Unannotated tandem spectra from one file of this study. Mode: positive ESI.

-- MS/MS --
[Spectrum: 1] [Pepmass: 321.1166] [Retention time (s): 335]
           mz    height [%]
      160.095             5
      187.091             3
      217.102             1
      219.117             2
      262.095            16
      276.110             5
      289.090            27
      321.117           100

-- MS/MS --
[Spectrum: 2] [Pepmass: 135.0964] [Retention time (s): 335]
           mz    height [%]
       98.975            73
      102.968             7
      116.986            78
      120.979             8
      135.097           100

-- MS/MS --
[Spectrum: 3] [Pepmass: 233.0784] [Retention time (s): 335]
           mz    height [%]
       98.975            96
      109.092            88
      114.134            87
      116.986            98
      120.066            85
      167.047           100
      190.963            97

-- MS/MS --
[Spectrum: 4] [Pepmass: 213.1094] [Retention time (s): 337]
           mz    height [%]
       98.975            19
      102.968            18
      116.986            18
      120.979            19
      134.997            20
      138.989            14
      149.012            19
      166.985            35
      181.000            19
      213.110           100

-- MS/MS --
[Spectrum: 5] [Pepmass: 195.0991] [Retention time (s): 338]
           mz    height [%]
       98.975           100
      116.986            86
      131.002            12
      134.997            51
      140.002             4
      149.012            20
      153.007             8
      158.013             4
      177.007             5

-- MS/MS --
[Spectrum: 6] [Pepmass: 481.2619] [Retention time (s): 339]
           mz    height [%]
      481.262           100

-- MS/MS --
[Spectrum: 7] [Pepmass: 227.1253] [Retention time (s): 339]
           mz    height [%]
       98.975            83
      102.968           100
      116.986            85
      120.979            97
      134.959            14
      134.997            43
      138.989            65
      152.969            69
      157.000             6
      170.980             6

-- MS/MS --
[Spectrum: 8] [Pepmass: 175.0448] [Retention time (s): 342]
           mz    height [%]
      101.009             6
      119.019           100
      120.020             8
      131.971             6
      137.029            42
      150.969             9
      158.060            22
      161.030            21
      161.041            11
      161.047             9

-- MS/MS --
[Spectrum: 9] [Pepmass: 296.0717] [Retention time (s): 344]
           mz    height [%]
      128.986           100

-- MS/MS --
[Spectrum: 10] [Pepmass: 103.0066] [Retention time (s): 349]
           mz    height [%]
       80.069            17
       82.485            18
       88.294            18
       88.991           100

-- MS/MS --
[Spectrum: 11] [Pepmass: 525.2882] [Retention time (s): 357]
           mz    height [%]
      525.288           100

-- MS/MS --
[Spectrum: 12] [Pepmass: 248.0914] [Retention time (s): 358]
           mz    height [%]
      175.090            51
      177.106             3
      193.101             3
      202.073             9
      204.089            21
      220.084            68
      222.099             5
      248.091           100
